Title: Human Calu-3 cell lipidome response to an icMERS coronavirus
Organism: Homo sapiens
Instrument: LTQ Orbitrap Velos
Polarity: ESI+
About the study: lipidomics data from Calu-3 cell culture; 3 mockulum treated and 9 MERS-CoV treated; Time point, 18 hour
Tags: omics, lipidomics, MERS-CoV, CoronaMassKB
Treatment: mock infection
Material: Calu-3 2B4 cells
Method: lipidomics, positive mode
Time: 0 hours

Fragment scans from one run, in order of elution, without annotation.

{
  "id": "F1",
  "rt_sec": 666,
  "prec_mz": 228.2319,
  "m_z": [214.0547,211.1069,210.1098,193.1214,187.9960,186.1675,184.1715,175.1707,173.0822,170.1862,159.0832,158.0667,149.9345,137.1443,123.1475,118.1188,112.1533,85.0130],
  "intensity": [16.0,25.0,100.0,6.4,5.2,6.0,5.4,5.2,12.6,7.6,6.3,14.8,5.7,8.0,10.7,2.5,4.9,5.8]
}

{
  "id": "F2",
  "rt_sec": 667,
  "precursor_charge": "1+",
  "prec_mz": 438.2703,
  "m_z": [393.2575,392.2517,375.2477,337.1841,309.1997,308.1963,291.1949,244.0961,128.9529,118.0625],
  "intensity": [100.0,7.9,63.3,6.2,59.5,36.3,13.5,5.4,21.0,6.5]
}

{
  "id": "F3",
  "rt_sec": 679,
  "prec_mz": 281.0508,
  "m_z": [281.0512,265.0185,264.2413,263.2380,263.2000,245.2259,235.1102,220.8852,198.7797,189.1623,151.1472,149.1320,123.1170,121.1017,109.1014,95.0853],
  "intensity": [100.0,1.2,1.2,1.7,1.2,0.9,0.5,0.5,0.5,0.6,0.7,0.6,0.9,0.6,1.0,0.6]
}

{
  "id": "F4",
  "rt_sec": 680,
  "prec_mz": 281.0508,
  "m_z": [264.2679,263.2066,254.1869,249.2311,246.2651,239.2233,238.1945,235.2771,234.1803,223.2192,221.1194,217.2065,209.0854,207.2071,205.2130,195.1288,193.2204,185.1908,182.9571,181.2143,175.1152,169.1479,167.0889,165.1393,163.1754,161.0997,155.1167,151.0858,143.1332,137.0240,134.9964,124.8956,123.0660,109.0766,99.0314,87.1043],
  "intensity": [14.9,100.0,2.2,2.8,9.1,2.1,2.3,9.4,4.3,6.9,11.2,2.2,3.2,8.2,3.7,3.4,3.3,5.1,1.9,5.0,3.5,3.0,3.9,5.8,4.7,4.2,2.4,2.1,2.3,1.8,1.6,2.3,9.4,3.8,1.8,2.1]
}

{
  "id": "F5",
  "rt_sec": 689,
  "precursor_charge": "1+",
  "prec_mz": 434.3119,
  "m_z": [425.5037,417.3011,416.3112,404.0477,402.2744,399.1379,398.3111,393.1780,390.0278,389.3117,388.3158,385.2122,377.1722,375.1709,374.1547,371.3091,352.2026,351.1066,350.2879,345.1497,334.2827,329.2838,325.0436,322.9901,321.8755,320.8401,312.3823,299.0761,291.7010,277.1874,243.1505,210.9415,205.1056,171.9347,127.0427,114.9974],
  "intensity": [65.3,84.2,100.0,15.1,14.2,19.6,33.1,13.3,11.4,16.4,14.7,9.8,17.1,11.1,34.7,9.2,26.7,20.0,10.3,11.7,8.4,7.1,13.9,32.6,8.5,34.2,17.0,8.3,7.9,12.0,6.7,17.6,9.5,8.3,16.1,10.6]
}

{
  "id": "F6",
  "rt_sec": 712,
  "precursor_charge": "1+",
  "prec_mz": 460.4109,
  "m_z": [451.3823,443.4800,442.3761,430.9629,430.0718,425.3870,424.0851,415.8243,404.1954,403.3643,402.4184,400.1687,376.0149,375.1548,363.3188,360.1385,358.1848,351.0629,349.3803,348.4005,342.2469,341.3491,340.1991,321.2979,310.3486,307.3106,306.2212,297.2810,292.2455,269.2847,227.1807,221.1076,196.0182,195.1077,152.0872,140.0752],
  "intensity": [3.6,13.9,22.2,4.2,5.5,8.0,7.6,9.8,7.5,4.3,4.1,3.9,6.1,10.8,4.8,6.9,2.9,5.9,11.2,100.0,5.3,5.4,2.9,28.1,3.3,2.9,11.2,6.1,11.7,4.3,5.1,3.2,4.6,3.8,4.0,3.7]
}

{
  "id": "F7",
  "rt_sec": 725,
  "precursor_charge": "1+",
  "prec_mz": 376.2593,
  "m_z": [361.0568,359.2359,358.3060,357.3085,341.3080,333.2447,330.8494,320.0758,319.0593,313.1208,306.2496,304.3626,303.1997,302.2278,295.2729,294.1843,293.1237,292.2506,291.0951,290.3126,289.2151,281.2600,273.2625,269.0179,231.0885,227.2746,211.1786,203.1404,196.9743,166.0359,163.1638,153.0262,128.8846,123.1258,122.0851,99.0759],
  "intensity": [2.9,29.6,100.0,3.0,7.9,3.7,5.3,11.4,9.6,2.8,25.7,2.3,11.8,9.1,6.5,11.3,73.1,35.1,7.0,7.2,4.8,4.8,3.6,4.0,3.2,6.8,2.7,8.4,4.7,9.3,2.9,5.2,6.4,7.9,6.7,9.0]
}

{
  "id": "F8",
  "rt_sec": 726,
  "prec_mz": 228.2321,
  "m_z": [211.1306,201.0748,200.1394,194.0991,193.1873,192.1586,186.1217,182.1124,171.0282,170.0943,168.0888,156.0995,149.1283,143.0369,128.1114,125.9663,122.1332,112.1003,110.9431,110.1341,96.9467,88.0845,84.0938],
  "intensity": [49.0,27.7,42.2,59.4,66.1,99.2,68.3,46.4,47.5,47.5,100.0,32.3,60.7,15.9,64.6,40.5,48.6,34.3,40.6,24.8,50.4,48.2,33.5]
}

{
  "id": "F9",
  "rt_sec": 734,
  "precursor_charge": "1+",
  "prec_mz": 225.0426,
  "m_z": [211.0717,209.0218,207.2322,195.0403,193.1859,189.1872,183.1906,179.2313,169.1933,167.9149,165.1485,153.1896,149.1129,140.9732,137.1041,133.0307,127.0622,121.0689,110.0466,109.1177,105.0730,97.1236,95.1327,85.0431,83.0557],
  "intensity": [3.4,74.0,100.0,3.9,7.8,3.9,13.5,32.0,6.2,5.8,5.4,10.8,1.6,2.1,11.6,4.2,10.6,2.6,3.3,5.9,24.5,4.8,6.9,3.9,6.1]
}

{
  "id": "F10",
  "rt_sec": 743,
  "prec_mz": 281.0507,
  "m_z": [281.0511,265.0186,264.2410,263.2363,263.1972,245.2254,197.0806,123.1164,109.1006,95.0850],
  "intensity": [100.0,1.2,1.2,1.3,0.6,0.8,0.8,1.2,1.0,0.8]
}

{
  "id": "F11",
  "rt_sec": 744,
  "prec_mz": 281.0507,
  "m_z": [265.1359,264.2769,263.2156,253.2052,252.1560,251.1825,245.2697,239.7636,238.9598,237.1728,235.2928,225.2064,224.0437,223.1734,221.2510,211.9359,207.1688,205.2209,197.1152,195.1773,193.1965,183.2265,178.0569,175.1938,167.1138,165.1080,151.0966,149.1446,139.1092,137.0971,135.0053,127.1537,123.1247,121.1133,114.9780,83.1006],
  "intensity": [4.0,33.0,100.0,5.2,2.3,3.3,37.6,2.4,6.2,4.3,16.5,2.4,2.6,7.6,8.0,5.8,4.1,2.7,3.5,3.5,8.0,2.9,3.7,4.8,3.3,2.6,4.2,3.5,7.0,5.7,2.8,6.5,15.1,5.6,2.6,4.0]
}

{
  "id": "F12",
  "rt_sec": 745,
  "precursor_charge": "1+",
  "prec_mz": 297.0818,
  "m_z": [281.0732,280.1275,279.2114,269.1897,263.1758,261.2808,255.2171,251.2001,249.0807,241.2417,239.1346,238.1246,233.0862,225.9582,223.2546,219.2128,213.1538,193.1996,185.1112,184.1356,183.1389,179.1519,157.0354,155.0781,153.1280,149.0251,143.0859,140.0302,139.1204,137.0981,134.9941,126.9966,112.9500,111.0823,109.0765,97.0105],
  "intensity": [52.9,8.6,100.0,2.5,1.1,9.9,1.8,7.1,2.0,2.4,4.3,2.8,10.9,1.2,1.4,5.5,2.9,5.3,1.0,1.6,1.2,1.7,3.9,3.3,2.2,1.5,2.3,5.4,2.0,1.2,7.5,3.8,9.2,2.4,1.5,1.4]
}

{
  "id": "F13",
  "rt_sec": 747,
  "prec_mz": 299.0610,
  "m_z": [293.0942,289.8757,283.2695,281.2651,271.3181,264.2525,260.9306,257.2752,254.3008,253.2750,243.1220,241.2876,239.1982,226.2708,225.1248,222.2778,217.1068,215.2126,201.1018,199.0860,197.1230,187.1599,183.1569,179.1737,177.2094,167.0383,165.1040,163.1144,156.1456,155.1190,148.9496,141.1336,137.1674,134.9235,123.0610,99.1168],
  "intensity": [5.2,7.4,32.8,100.0,28.0,3.9,3.2,13.4,4.4,10.9,9.6,9.8,28.1,4.5,24.0,3.3,7.8,31.7,10.4,20.5,25.3,5.3,6.3,4.3,37.6,8.5,10.0,6.8,3.5,28.9,5.1,8.4,3.6,68.5,11.1,8.0]
}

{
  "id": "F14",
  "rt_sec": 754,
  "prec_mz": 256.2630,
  "m_z": [240.2454,239.1868,238.1980,221.1742,220.2769,214.2044,210.2536,209.1481,206.2496,203.1688,201.1688,197.0260,196.2331,192.1973,184.1690,172.1984,159.1508,158.1872,142.0534,137.1025,111.0581,97.0848,94.9968],
  "intensity": [5.8,100.0,98.0,8.7,31.2,22.8,4.8,22.2,13.3,13.1,43.8,11.8,71.9,18.9,10.5,31.4,9.5,6.5,5.1,8.9,7.5,18.5,12.1]
}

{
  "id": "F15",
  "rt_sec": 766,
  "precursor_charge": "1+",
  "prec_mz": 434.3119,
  "m_z": [425.8992,425.1811,420.9866,418.3939,417.4191,416.4290,406.4447,402.7546,398.0526,392.0474,380.4074,378.3598,376.9859,376.3366,374.3285,371.4308,351.4199,333.3080,328.3932,323.0186,322.0688,321.0455,312.7403,311.2372,295.3139,268.9797,262.2921,249.2077,237.2180,211.1545,205.0661,171.0798,140.1196,102.0238,101.0783,97.0251],
  "intensity": [15.0,25.2,12.9,10.5,100.0,78.4,12.4,17.6,12.5,12.3,10.8,8.3,16.1,69.8,16.5,25.3,12.0,11.2,9.0,37.6,22.2,10.1,7.6,12.1,25.3,8.8,9.5,8.8,21.9,17.9,9.5,8.1,9.3,10.5,8.8,8.5]
}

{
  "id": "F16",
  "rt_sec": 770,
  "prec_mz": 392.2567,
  "m_z": [374.2432,309.1739,308.1966,307.1844,306.1807,290.1829,289.1790,207.1130,171.1447,170.1415,169.1348],
  "intensity": [51.8,1.3,100.0,28.2,8.8,7.7,2.1,3.1,3.3,7.5,1.5]
}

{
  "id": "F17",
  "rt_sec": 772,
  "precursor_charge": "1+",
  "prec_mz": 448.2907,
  "m_z": [439.9735,432.1020,431.4038,430.3560,429.7251,413.4686,412.2537,405.2001,403.4251,395.1726,392.3152,391.3016,390.2426,388.3968,364.3774,363.2423,332.2845,312.3272,303.1203,292.1135,290.1964,289.2244,283.3472,268.3267,260.1823,195.1341,169.0926,141.1422,124.9429],
  "intensity": [2.2,9.7,3.4,11.1,3.1,2.2,1.9,1.5,1.3,1.1,8.4,2.8,100.0,3.4,18.4,1.7,1.1,2.5,1.5,1.8,2.9,2.9,2.2,1.1,1.0,2.4,1.2,1.6,1.3]
}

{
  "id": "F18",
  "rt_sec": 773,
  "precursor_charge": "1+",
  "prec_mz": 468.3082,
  "m_z": [451.4330,450.3554,423.3539,410.3049,405.3131,383.3298,184.8021,184.0328,124.9551],
  "intensity": [14.2,72.9,1.2,1.0,1.2,1.1,1.2,100.0,1.7]
}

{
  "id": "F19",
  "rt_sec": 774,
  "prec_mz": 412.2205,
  "m_z": [412.2201,369.2146,356.1577,355.1499,349.2788,328.1618,313.1520,257.0904,193.9584,157.8681,128.9533],
  "intensity": [100.0,3.9,74.0,77.8,0.9,2.1,16.4,1.9,0.8,0.8,2.3]
}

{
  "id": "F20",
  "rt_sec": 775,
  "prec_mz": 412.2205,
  "m_z": [403.3381,395.4395,394.4350,377.4438,370.2662,369.2562,368.0811,367.2863,357.2794,356.2160,355.2534,354.3724,352.1389,349.4049,340.1502,327.9021,327.0493,317.8638,313.2321,292.1267,241.1252,212.1626,169.1765],
  "intensity": [2.8,10.5,13.2,2.4,3.5,14.9,1.5,19.4,8.1,100.0,35.6,2.8,2.8,5.7,1.1,1.2,3.1,1.5,7.4,1.1,2.1,1.1,1.6]
}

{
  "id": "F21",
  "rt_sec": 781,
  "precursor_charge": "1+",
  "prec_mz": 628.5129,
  "m_z": [614.3228,612.4409,611.6238,610.4677,593.6436,586.6035,583.7995,582.1205,569.3788,567.0955,556.5482,555.0095,543.2100,527.3753,517.5521,516.5043,515.5693,509.5486,496.3698,490.4698,489.5230,488.5077,477.3444,475.5242,474.5051,457.3813,417.7041,403.4068,377.2029,345.9068,344.2011,307.0110,281.3388,187.1152,184.0919,140.1138],
  "intensity": [3.3,3.5,9.2,4.6,3.6,1.6,1.5,1.6,2.3,1.5,2.6,2.7,3.5,4.9,17.9,100.0,10.4,2.4,1.9,6.3,33.2,2.2,2.3,1.5,7.8,1.7,1.6,4.2,6.7,3.3,2.3,1.7,2.3,2.2,1.7,3.7]
}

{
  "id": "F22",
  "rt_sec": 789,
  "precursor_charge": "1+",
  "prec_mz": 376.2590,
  "m_z": [367.7878,359.2532,358.3530,341.3520,331.2418,330.3644,318.2016,316.2644,313.3390,305.3540,304.3458,303.3590,302.3197,301.3702,295.3652,293.9417,293.2925,292.1694,279.3043,275.2069,274.2366,269.2665,263.2417,257.3090,231.2799,230.2020,229.1191,209.0459,208.2025,195.0646,187.1818,180.1027,169.0954,164.0363,123.1045,105.0202],
  "intensity": [5.4,81.1,100.0,10.7,11.2,23.7,16.4,6.5,13.2,4.4,7.5,7.9,11.6,4.4,5.3,5.0,59.5,15.3,5.4,15.4,21.6,13.0,4.9,5.3,6.0,8.8,7.8,15.1,9.4,8.1,7.3,7.2,13.6,5.4,9.1,6.3]
}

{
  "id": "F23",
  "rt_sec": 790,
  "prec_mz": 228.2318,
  "m_z": [211.2245,210.1571,193.2285,186.0848,185.0141,181.9473,175.1843,173.1438,170.2198,168.0598,156.1861,130.1115,128.1319,126.1222,124.0168,114.8795,112.0958,103.0336,96.1103,69.0309],
  "intensity": [51.5,100.0,22.9,29.8,7.6,8.4,9.7,23.6,10.1,25.2,6.3,28.9,61.3,13.6,18.0,12.0,11.9,3.9,11.0,7.0]
}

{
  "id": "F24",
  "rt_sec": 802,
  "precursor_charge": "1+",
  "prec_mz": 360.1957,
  "m_z": [346.2100,343.1775,342.2684,325.1518,324.3103,316.0372,314.3059,313.1452,304.3754,301.2512,300.1912,298.2184,287.2391,274.9118,265.0558,263.1600,262.1085,256.2075,239.0717,238.0134,236.1077,234.2246,230.9591,226.1678,212.1999,210.9966,209.0977,206.1443,202.0797,183.0176,168.9755,145.0291,116.9192,108.0150],
  "intensity": [13.2,100.0,40.2,48.2,21.2,20.9,42.6,12.4,9.5,7.2,38.8,8.7,4.2,44.0,11.6,18.5,21.5,16.8,5.4,16.8,14.4,5.2,4.8,24.2,7.7,19.7,8.6,12.9,31.2,10.7,25.2,11.0,13.4,5.8]
}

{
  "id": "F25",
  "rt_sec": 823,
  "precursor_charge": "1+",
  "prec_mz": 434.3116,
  "m_z": [417.2657,416.3259,414.9594,411.9459,408.0190,403.6583,399.1896,391.0762,389.8653,376.3524,375.1639,370.6830,366.8705,363.4497,349.2185,335.3293,333.3172,325.1088,322.8946,321.0543,313.2010,305.2587,303.2705,290.3369,289.0596,277.2727,269.1563,267.0551,262.2883,237.0949,213.2448,198.9542,195.1693,185.0552,171.1541,128.9158],
  "intensity": [88.5,100.0,6.5,9.4,6.8,17.1,12.5,15.9,23.4,25.0,24.2,7.1,8.3,9.7,19.1,11.3,9.9,7.6,59.2,24.1,7.9,7.6,14.3,14.6,33.7,14.7,5.8,7.6,11.5,11.5,5.8,5.8,8.6,13.9,42.9,13.5]
}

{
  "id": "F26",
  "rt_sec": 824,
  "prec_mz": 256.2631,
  "m_z": [239.2727,220.7616,220.0593,214.2240,200.2416,196.2094,186.0967,175.0137,171.0272,168.0569,164.1849,158.1136,156.0272,152.1447,142.1832,140.1201,139.0687,138.1782,132.9751,99.1324],
  "intensity": [100.0,17.3,85.4,20.3,23.4,79.5,21.4,24.5,26.4,62.8,21.8,41.0,26.1,51.4,40.8,29.5,13.9,21.6,73.7,9.5]
}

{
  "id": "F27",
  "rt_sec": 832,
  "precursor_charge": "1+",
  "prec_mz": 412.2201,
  "m_z": [412.2202,369.2149,356.1578,355.1501,328.1624,313.1522,298.0794,271.0932,257.0896],
  "intensity": [75.4,3.9,80.4,100.0,2.0,20.7,1.3,1.1,4.1]
}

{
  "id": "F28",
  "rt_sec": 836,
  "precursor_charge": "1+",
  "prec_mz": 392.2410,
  "m_z": [392.2450,374.2432,308.1912,307.1843,306.1809,291.1727,290.1819,289.1772,275.8969,229.2550,224.1408,224.1190,223.1287,222.1244,207.1126,132.1230],
  "intensity": [48.7,31.6,100.0,62.3,17.3,1.5,6.6,2.0,1.1,1.0,2.2,1.3,1.6,2.0,5.1,1.0]
}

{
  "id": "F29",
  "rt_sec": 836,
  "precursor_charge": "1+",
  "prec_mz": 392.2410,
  "m_z": [374.9933,374.2604,364.2471,309.1389,308.2029,307.1776,306.1931,290.1866,289.1288],
  "intensity": [1.2,100.0,1.4,4.0,39.0,13.3,4.3,9.9,2.6]
}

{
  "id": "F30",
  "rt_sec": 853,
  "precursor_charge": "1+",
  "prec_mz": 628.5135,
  "m_z": [613.5937,611.6230,610.4647,593.6158,570.4570,566.4281,556.6409,555.5631,549.6923,545.4557,544.5173,543.5626,527.4251,526.4889,517.4944,516.4612,515.5978,507.5147,501.4798,499.7148,490.9164,489.4696,488.5622,475.6609,474.5658,444.4583,403.4353,391.4418,378.3542,377.3266,362.3749,342.3253,341.3695,139.9421],
  "intensity": [2.2,8.9,4.4,1.1,2.3,1.1,3.8,1.0,1.0,1.1,3.6,4.5,1.9,3.3,16.1,100.0,10.3,1.5,1.6,1.3,1.2,11.1,1.2,1.5,12.5,1.2,1.0,1.0,1.0,2.5,3.2,1.3,3.4,1.2]
}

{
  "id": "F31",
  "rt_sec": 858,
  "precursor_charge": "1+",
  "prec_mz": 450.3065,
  "m_z": [433.3012,432.3608,422.3024,407.3391,402.1964,396.8825,392.2213,391.2858,389.3857,386.8046,376.3617,371.1755,366.1258,365.2578,363.8996,353.1216,352.2856,349.2900,348.4189,344.0618,336.3174,322.1781,314.2283,281.1625,274.0667,268.0131,265.1680,262.2509,261.1567,208.1311,189.2213,145.1284,125.0825,109.9291,108.1039,101.0847],
  "intensity": [13.9,46.3,2.3,3.5,2.1,2.4,100.0,42.2,3.6,6.0,2.9,2.0,3.3,11.5,2.9,10.0,2.0,3.2,4.3,2.4,4.8,4.8,2.0,2.4,3.4,4.5,4.6,3.1,3.6,3.4,2.3,2.3,2.6,2.2,2.1,3.3]
}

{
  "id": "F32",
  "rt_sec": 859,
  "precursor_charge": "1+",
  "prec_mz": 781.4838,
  "m_z": [772.6910,764.6403,763.6011,755.5712,754.4071,737.4652,721.5306,709.3581,706.4261,696.1697,695.5327,687.8623,683.5615,679.0461,678.3146,668.8938,634.3056,627.5726,601.1932,598.6770,596.7224,594.4627,582.4109,543.5128,525.2502,509.4575,504.2701,495.2698,494.4207,470.3145,458.5427,457.8680,405.7523,392.2598,390.3235,266.2133],
  "intensity": [9.9,25.1,100.0,25.1,3.6,38.9,15.9,8.5,13.2,7.4,14.3,6.1,10.3,37.4,4.6,15.1,3.3,7.9,10.7,8.5,22.8,27.1,8.4,6.1,18.1,10.7,14.8,6.4,2.9,3.6,2.3,3.5,9.8,9.8,52.4,9.3]
}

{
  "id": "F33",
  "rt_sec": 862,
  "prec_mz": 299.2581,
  "m_z": [282.9869,281.2255,271.3291,267.3046,263.2068,255.1957,253.2391,243.1772,241.2481,240.1459,239.2162,225.1886,220.9400,216.9213,215.1255,212.1801,211.2321,203.9680,201.1756,199.0559,195.0490,193.8343,189.2365,183.1489,179.0746,177.1826,173.0857,157.1664,153.1333,151.1695,135.0777,128.8782,109.1389,105.1058,97.1056,68.9775],
  "intensity": [1.9,82.5,22.7,7.5,15.1,4.9,31.2,22.3,27.7,4.1,30.2,10.5,2.1,4.1,14.1,3.3,18.9,2.7,7.6,100.0,6.7,5.2,11.6,2.2,1.7,4.9,3.4,2.9,5.1,11.1,7.0,2.8,9.0,3.0,4.7,1.8]
}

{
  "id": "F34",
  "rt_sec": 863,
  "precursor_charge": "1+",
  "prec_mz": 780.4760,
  "m_z": [772.1190,763.5780,762.5433,755.0289,736.9844,736.1773,732.9481,720.3611,719.3946,718.1815,717.3745,705.3499,702.4576,695.4370,683.5926,608.4393,601.3013,597.0872,581.6034,580.7770,544.8948,541.4393,465.3386,456.4358,445.2903,421.2805,420.4245,414.3281,412.1871,404.2177,389.7195,378.1721,349.2721,321.8341,201.0390,183.9169],
  "intensity": [56.6,92.2,100.0,12.6,30.6,23.6,47.2,27.9,14.8,11.9,7.6,14.2,18.3,42.6,18.8,10.3,29.2,18.4,38.7,22.7,28.8,14.5,12.6,39.5,10.6,7.0,23.4,11.0,14.7,11.3,20.5,7.3,6.8,11.7,10.2,9.0]
}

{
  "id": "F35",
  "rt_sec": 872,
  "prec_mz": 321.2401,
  "m_z": [303.3289,294.2964,293.3613,289.2970,275.2841,265.3080,263.2849,261.2263,247.1939,243.0760,237.2844,235.1675,221.2263,219.1858,217.1325,209.0357,199.9841,195.0976,193.1867,192.1790,191.2053,181.0987,179.1332,166.9978,161.0631,156.1279,153.1065,151.1440,149.1668,139.0901,136.9886,123.1332,119.0431,112.9786,109.0095,107.1411],
  "intensity": [100.0,3.8,9.2,6.8,12.8,16.4,14.0,10.9,6.9,18.5,8.6,3.9,7.2,5.4,4.5,5.1,7.6,14.6,6.2,8.4,7.0,6.3,8.4,6.9,5.0,18.2,5.4,6.7,17.8,9.1,12.6,11.4,5.9,4.0,14.3,6.0]
}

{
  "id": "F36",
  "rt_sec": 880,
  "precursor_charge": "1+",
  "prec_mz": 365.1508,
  "m_z": [348.2045,347.4018,337.4129,333.3168,331.1317,329.3735,324.2269,319.3812,317.3710,309.1802,307.2992,305.2770,304.3111,295.2741,290.9341,289.2863,285.3531,274.2874,262.1992,249.3099,247.1918,239.1599,229.2114,215.1087,207.1061,203.2285,195.0686,187.0959,183.1174,176.9678,171.1644,151.1567,149.1280,135.0504,128.9427,109.1248],
  "intensity": [14.7,100.0,6.0,9.1,3.3,3.4,3.2,5.7,3.4,7.0,27.4,19.3,7.1,3.9,7.2,6.2,5.2,4.5,3.5,3.1,4.4,3.9,5.9,3.6,3.3,3.8,4.2,5.4,4.3,4.2,10.6,6.7,5.0,3.2,3.4,5.0]
}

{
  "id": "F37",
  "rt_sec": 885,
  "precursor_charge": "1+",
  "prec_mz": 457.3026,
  "m_z": [448.8721,447.7906,440.2823,439.3634,431.2491,422.0854,421.3436,415.3007,411.0546,401.2592,399.2434,397.1325,394.1972,383.2578,379.4636,373.2490,372.2406,369.2241,355.2233,337.3273,333.3301,325.2000,313.1895,311.2839,309.2857,285.2847,283.1599,281.1700,275.1714,262.1606,253.0987,245.1808,238.0837,180.9559,146.8996,139.9263],
  "intensity": [3.7,3.9,6.8,24.2,1.8,1.8,5.7,6.0,3.9,3.8,100.0,10.8,2.7,7.4,2.3,8.8,13.2,4.1,4.1,2.8,3.6,3.0,8.3,5.3,4.3,2.0,2.9,7.2,3.4,3.3,6.4,2.2,1.9,5.0,8.2,2.3]
}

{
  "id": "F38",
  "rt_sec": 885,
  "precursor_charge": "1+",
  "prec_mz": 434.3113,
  "m_z": [400.3080,377.0746,376.2583,320.0619,285.2795,279.9437,272.9350,245.1811,243.2501,226.9555,224.8738,218.8304,210.9523,172.1497,128.9530,123.9545,98.9840,93.1032],
  "intensity": [12.0,11.1,22.7,27.9,9.3,11.7,13.1,12.3,10.0,9.8,12.6,11.2,18.4,9.0,18.4,9.3,100.0,10.8]
}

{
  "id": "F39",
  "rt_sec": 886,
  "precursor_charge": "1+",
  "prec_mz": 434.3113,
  "m_z": [425.8959,417.3180,416.5105,406.2670,399.3421,398.3155,395.7845,393.3401,390.9158,388.9511,378.3416,376.3777,375.2150,371.4412,354.1848,349.1098,325.0715,323.0068,322.1533,320.8881,320.0734,315.1630,296.3565,285.2567,274.2178,266.2713,264.2767,260.2020,237.0969,210.9207,209.1265,206.9632,184.1556,155.1515,145.1581,113.0401],
  "intensity": [100.0,41.4,53.1,6.0,13.1,13.0,15.1,14.9,7.2,17.5,29.3,39.3,19.4,8.3,6.1,11.0,8.3,23.3,13.1,11.7,7.9,7.9,24.3,9.0,6.4,10.8,8.8,7.0,6.0,6.6,13.0,6.8,6.5,7.1,8.8,8.3]
}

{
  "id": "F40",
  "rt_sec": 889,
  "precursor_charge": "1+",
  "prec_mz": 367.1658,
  "m_z": [352.2617,350.2498,349.3053,343.3655,340.0612,331.2636,323.3734,321.2083,310.9556,309.1723,307.2676,297.2378,295.1115,293.3045,283.2534,282.1195,279.1729,269.2408,265.2810,257.1771,249.1490,247.2117,239.2776,237.0093,235.1631,229.1635,225.1396,221.0716,213.1700,194.9825,187.0502,181.1391,167.0063,149.0119,136.9478,123.0759],
  "intensity": [3.7,7.6,100.0,2.3,5.9,12.3,2.7,5.2,5.2,22.3,9.8,5.7,3.7,6.2,2.2,2.6,3.8,3.3,3.9,2.8,2.9,4.3,6.4,3.0,3.5,4.1,3.6,2.7,2.1,4.2,2.3,2.1,3.6,5.5,2.6,4.2]
}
